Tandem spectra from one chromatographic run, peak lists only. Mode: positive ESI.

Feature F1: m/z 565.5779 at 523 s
{"peak_list": [[171.0112,28],[184.8871,37],[202.1165,25],[221.9650,20],[239.0889,23],[268.8162,13],[281.2865,12],[282.2338,20],[282.2556,29],[282.2830,50],[299.3018,35],[299.3274,19],[309.3300,31],[310.3145,56],[311.2824,15],[311.3112,30],[319.3491,5],[320.2939,17],[327.3372,36],[391.8831,12],[393.2739,20],[397.1893,19],[444.9505,6],[503.3979,17],[563.0928,13],[563.4124,13],[565.5712,100]]}

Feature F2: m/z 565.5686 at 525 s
{"peak_list": [[190.0728,14],[195.0995,23],[216.9975,12],[231.0623,11],[240.2716,17],[261.1119,13],[281.2938,45],[282.2784,100],[283.2767,28],[284.2957,19],[284.8197,10],[286.0748,7],[299.3008,30],[299.3379,5],[302.3089,12],[309.3417,27],[310.3190,30],[310.6720,5],[311.3192,15],[329.2739,6],[345.0798,10],[357.9366,7],[362.7549,8],[374.1772,11],[384.7509,9],[398.8502,13],[399.1962,11],[404.7299,12],[499.4770,9],[524.4786,13],[562.0215,15],[563.3945,12],[563.4396,7],[565.5613,81]]}

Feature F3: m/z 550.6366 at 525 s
{"peak_list": [[113.0573,75],[121.1020,100],[168.0319,19],[211.9473,71],[235.1101,53],[242.1020,83],[298.3505,89],[311.2964,61],[329.3245,81],[331.9149,95],[334.9998,82],[371.1099,61],[381.1848,74],[423.2690,67],[497.4175,51]]}

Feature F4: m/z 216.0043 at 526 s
{"peak_list": [[173.9850,100],[174.1999,19]]}

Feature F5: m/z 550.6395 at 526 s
{"peak_list": [[99.0414,64],[138.1375,50],[141.1274,63],[216.0040,59],[221.1207,100],[251.1151,66],[263.1628,56],[282.3034,62],[283.1220,72],[285.0065,43],[298.3422,66],[299.3464,45],[347.9789,59],[404.3616,34],[447.2445,48],[503.7293,13],[548.0680,45],[548.3268,42],[548.4149,30],[548.4973,15]]}

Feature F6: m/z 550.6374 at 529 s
{"peak_list": [[126.0680,100],[173.9859,98],[212.0654,63],[216.0006,58],[285.8290,62],[296.3311,79],[297.0854,66],[333.9157,57],[334.2012,73],[385.2791,14],[387.9750,44],[443.6727,48],[529.2897,52],[531.4597,27],[548.0577,49],[548.0750,64],[548.3519,76],[548.4396,80],[548.4972,55]]}

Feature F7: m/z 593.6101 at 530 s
{"peak_list": [[124.0945,11],[184.8915,9],[188.9121,6],[190.9754,6],[216.0134,6],[233.0196,9],[253.9940,8],[256.8299,7],[267.1472,10],[281.2930,12],[309.3314,37],[310.3149,100],[311.3120,17],[317.1682,10],[327.3394,21],[328.3404,8],[334.8372,5],[338.3279,6],[342.7865,7],[355.0756,5],[357.0697,9],[365.2690,9],[449.3977,8],[469.3175,7],[472.0764,7],[473.2121,5],[513.2316,7],[534.2585,8],[546.5593,8],[553.4036,6],[575.5609,9],[575.5975,5],[590.4501,5],[591.2762,5],[591.3698,6],[591.5215,13]]}

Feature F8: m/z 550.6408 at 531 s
{"peak_list": [[184.8924,25],[189.1051,23],[247.9950,25],[252.8907,27],[298.3560,100],[299.3425,40],[301.0615,25],[311.1567,31],[313.1837,28],[382.0032,17],[489.2289,22],[495.8291,17]]}

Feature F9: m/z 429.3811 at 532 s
{"peak_list": [[90.9834,6],[119.9341,2],[135.9985,3],[136.1028,3],[149.1022,7],[163.1400,1],[165.0962,20],[166.0954,6],[184.8864,7],[187.1028,2],[191.0996,6],[198.8570,5],[203.0497,4],[204.1183,7],[216.0029,3],[228.2073,7],[231.0202,6],[233.1465,5],[248.2502,6],[259.0812,7],[283.1698,4],[284.1024,4],[369.0996,2],[386.3557,5],[393.8490,5],[402.3380,3],[410.3593,5],[427.2240,5],[427.3103,6],[429.3765,100]]}

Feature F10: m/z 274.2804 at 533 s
{"peak_list": [[99.8992,43],[145.8842,16],[173.9863,88],[189.1136,54],[201.1016,100],[215.9911,87],[257.2660,44]]}

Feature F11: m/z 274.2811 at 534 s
{"peak_list": [[107.9698,87],[184.1057,85],[230.0949,100],[254.2472,94]]}

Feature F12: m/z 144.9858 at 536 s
{"peak_list": [[86.9658,4],[103.9554,31],[121.9677,100]]}

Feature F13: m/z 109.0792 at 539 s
{"peak_list": [[109.0789,100],[109.1048,52]]}

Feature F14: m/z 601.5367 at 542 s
{"peak_list": [[96.9259,46],[214.0067,61],[237.2229,61],[242.8517,79],[243.9436,81],[281.1051,70],[282.0952,22],[287.1554,39],[300.0757,90],[324.9405,37],[346.2457,46],[359.0838,98],[384.9827,42],[388.8879,20],[426.2322,54],[432.8756,46],[433.3475,46],[434.4053,32],[456.1479,100],[464.9991,36],[469.9900,57],[471.2388,48],[532.3731,32],[557.5062,43],[563.4957,37],[599.3314,86]]}

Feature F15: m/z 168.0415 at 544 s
{"peak_list": [[124.0939,27],[126.0679,39],[151.0102,67],[168.0435,100]]}

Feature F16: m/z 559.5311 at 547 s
{"peak_list": [[167.1047,100],[173.9892,69],[174.2257,15],[190.0193,51],[214.9794,33],[223.0304,78],[252.9713,60],[293.1393,60],[299.0583,55],[353.8913,49],[357.1571,15],[411.2996,86],[413.8777,51],[430.0933,48],[445.3647,55],[517.4793,26],[550.3242,51]]}

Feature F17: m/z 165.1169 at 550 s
{"peak_list": [[124.0856,8],[165.1184,100]]}

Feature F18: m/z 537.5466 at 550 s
{"peak_list": [[83.0225,33],[123.0496,30],[136.0504,32],[138.9110,34],[162.0518,47],[190.9037,49],[203.0514,31],[228.1687,46],[269.1652,42],[281.2875,29],[282.2563,23],[282.2909,100],[283.2709,51],[288.0966,33],[299.3106,31],[300.3000,37],[307.0746,26],[307.1036,29],[322.8180,40],[324.6550,42],[332.9287,6],[350.1894,24],[356.0695,28],[397.0146,25],[421.1883,25],[473.4994,12],[473.7440,8],[481.2715,26],[489.0111,26],[499.0280,33],[501.9492,28],[517.1589,33],[521.4274,32],[535.2615,31],[535.3816,24]]}

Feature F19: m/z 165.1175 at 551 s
{"peak_list": [[124.0868,8],[125.0708,23],[125.0873,29],[149.0713,17],[165.1155,100]]}

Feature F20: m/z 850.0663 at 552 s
{"peak_list": [[191.0336,12],[227.9555,10],[243.0968,17],[245.9409,21],[256.9618,17],[274.9812,13],[295.8862,12],[298.0827,15],[300.0652,19],[326.9930,12],[349.1698,11],[357.9567,13],[370.1220,11],[371.1050,19],[391.8329,9],[393.2307,11],[511.2283,14],[511.8114,15],[515.2358,14],[523.9610,10],[546.6753,8],[550.3141,13],[559.5096,14],[563.9778,8],[623.0498,9],[675.5099,8],[675.9637,23],[679.9467,14],[685.0131,9],[695.0432,9],[785.0449,9],[788.5931,10],[805.5777,8],[808.0046,100],[808.0721,10],[809.0143,33]]}

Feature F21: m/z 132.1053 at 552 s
{"peak_list": [[86.0972,84],[87.0990,8],[132.1018,100]]}

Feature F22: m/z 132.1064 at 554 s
{"peak_list": [[86.0984,71],[132.1029,100]]}

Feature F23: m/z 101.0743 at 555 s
{"peak_list": [[100.0576,18],[100.0775,15],[101.0709,100]]}

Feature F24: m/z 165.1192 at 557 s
{"peak_list": [[113.9509,17],[121.0279,88],[123.0659,100],[146.0799,17]]}

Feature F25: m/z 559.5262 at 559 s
{"peak_list": [[168.0307,100],[201.0676,97],[216.0036,51],[253.1037,85],[299.1311,42],[307.9154,42],[342.7816,56],[387.2019,75],[389.1351,75],[405.2319,40],[417.2061,60],[427.7841,48],[487.2859,57],[540.1373,68],[554.1912,30],[557.3215,52],[557.4731,46]]}

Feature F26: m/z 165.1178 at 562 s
{"peak_list": [[85.0443,31],[124.0901,38],[165.1153,100]]}

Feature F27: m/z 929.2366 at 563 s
{"peak_list": [[115.0757,90],[176.0616,69],[207.0338,69],[209.0335,53],[265.0302,64],[266.9910,86],[284.8113,59],[299.0526,100],[301.0759,42],[302.9828,75],[334.0301,58],[342.0318,46],[355.0681,98],[371.0887,92],[373.0977,87],[374.1094,43],[409.0202,46],[431.0696,48],[432.0619,45],[447.1179,78],[475.3310,52],[535.3493,69],[539.4146,73],[587.5849,58],[599.1951,46],[600.2324,46],[657.0509,65],[703.7275,44],[719.8757,55],[759.3319,53],[762.7861,69],[788.5721,56],[813.6754,61],[882.9783,43],[926.6851,47],[926.7708,55]]}

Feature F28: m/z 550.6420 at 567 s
{"peak_list": [[98.9813,17],[137.9220,98],[191.0422,69],[209.0420,50],[215.9972,57],[240.0893,46],[249.2650,51],[251.0974,60],[269.0615,51],[270.9817,79],[293.1909,100],[295.1212,57],[297.2931,78],[298.3474,60],[300.0161,13],[313.0511,66],[338.8950,70],[358.7448,29],[361.2287,81],[363.1871,58],[371.2126,79],[383.1428,68],[385.1377,79],[436.2235,54],[489.4188,36],[503.0347,19],[549.0372,44]]}

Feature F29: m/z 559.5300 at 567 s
{"peak_list": [[189.0424,64],[196.8622,49],[216.0051,67],[231.0618,54],[237.1111,100],[242.8456,82],[249.8736,81],[264.8474,81],[341.0019,24],[360.7564,19],[391.1840,38],[429.3145,40]]}

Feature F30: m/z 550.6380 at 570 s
{"peak_list": [[80.9540,70],[209.1422,71],[267.0538,80],[274.8822,41],[276.1641,42],[277.9007,53],[282.2957,72],[296.2908,45],[333.9014,67],[334.1245,100],[345.0599,56],[365.9254,46],[368.9562,65],[377.0739,60],[380.9438,65],[403.2470,92],[407.1283,65],[465.2772,83],[472.7438,40],[490.0513,62],[515.2208,72],[547.5742,34],[548.2509,59]]}

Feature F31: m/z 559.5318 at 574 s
{"peak_list": [[103.0654,5],[215.9980,23],[223.0668,20],[254.8174,33],[256.8235,14],[281.1247,5],[313.8751,5],[321.1468,15],[333.9153,12],[342.7820,19],[417.1656,19],[427.9042,22],[441.2908,13],[494.0089,12],[507.3905,15],[511.7511,8],[523.3235,12],[538.9007,9],[541.3855,12],[557.5190,18],[557.9274,16],[559.5270,100]]}

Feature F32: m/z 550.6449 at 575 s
{"peak_list": [[173.9942,91],[248.1414,45],[255.0530,41],[269.1052,18],[294.9255,64],[295.1169,34],[295.1469,39],[298.3466,100],[322.9845,52],[349.2299,53],[361.7924,29],[382.1093,83],[384.8981,49],[395.8545,56],[406.2201,34],[437.8746,34],[440.1512,14],[450.2004,44],[487.3488,43],[491.5206,59],[502.4178,47],[504.1077,14],[504.7641,53],[505.9177,58],[513.3256,70],[535.4434,27]]}

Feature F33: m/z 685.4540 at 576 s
{"peak_list": [[147.0517,38],[168.0446,55],[171.0276,51],[190.0542,55],[191.9037,38],[193.0499,53],[204.9719,51],[295.1437,37],[305.1039,62],[319.2246,50],[329.0661,49],[352.0940,68],[355.8885,35],[366.1885,48],[384.0317,53],[384.1553,35],[403.7305,39],[419.9435,49],[431.0751,50],[440.2057,57],[478.1458,53],[482.0834,38],[488.9222,38],[511.7825,37],[537.2382,48],[543.5128,35],[549.2999,43],[551.8202,45],[607.3727,57],[629.5481,42],[643.9874,38],[663.4197,68],[664.4501,100],[665.4727,63],[683.3809,56],[683.5734,51]]}

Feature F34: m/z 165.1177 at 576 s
{"peak_list": [[124.0886,30],[165.1180,100]]}

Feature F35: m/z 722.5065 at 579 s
{"peak_list": [[107.9683,5],[151.1452,6],[181.0189,4],[201.1320,4],[213.0778,6],[237.9837,5],[238.8492,6],[251.0410,5],[327.0815,9],[353.1529,5],[357.1434,6],[368.7404,5],[439.2067,16],[440.2226,6],[448.9133,6],[495.2726,26],[496.2566,7],[506.9884,5],[512.7379,7],[525.3505,5],[551.3237,13],[552.3276,8],[553.3422,5],[554.4243,7],[597.2386,7],[607.3020,5],[607.3943,31],[643.4658,5],[663.3791,5],[663.4546,73],[663.7128,6],[664.4560,42],[665.4711,6],[685.4363,100],[703.4539,4],[719.4999,6]]}

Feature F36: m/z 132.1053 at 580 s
{"peak_list": [[86.0960,100]]}

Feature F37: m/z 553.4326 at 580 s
{"peak_list": [[174.0139,6],[184.8882,7],[186.9515,7],[217.0047,8],[296.1749,5],[296.9063,4],[297.0518,6],[309.1432,8],[354.8557,5],[371.2228,5],[389.6806,5],[437.2027,7],[479.8170,4],[487.3012,9],[550.6310,100],[551.2838,6],[551.4027,7],[551.6331,43],[553.4269,43]]}

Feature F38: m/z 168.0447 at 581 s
{"peak_list": [[126.0891,22],[151.0101,100]]}

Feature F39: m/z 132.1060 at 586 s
{"peak_list": [[86.0995,25],[87.0980,18],[132.1030,100]]}

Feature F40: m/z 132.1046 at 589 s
{"peak_list": [[86.0973,43],[92.3060,12],[108.5184,18],[121.9685,17],[132.1040,100]]}

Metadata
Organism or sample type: Homo sapiens
Acquired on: maXis
Study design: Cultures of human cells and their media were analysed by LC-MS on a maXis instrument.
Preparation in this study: Extraction followed a lab SOP for saliva extraction; LC-MS/MS on a maXis instrument.
Sample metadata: method: maXis; material: cell culture
Data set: Human cell cultures
Repository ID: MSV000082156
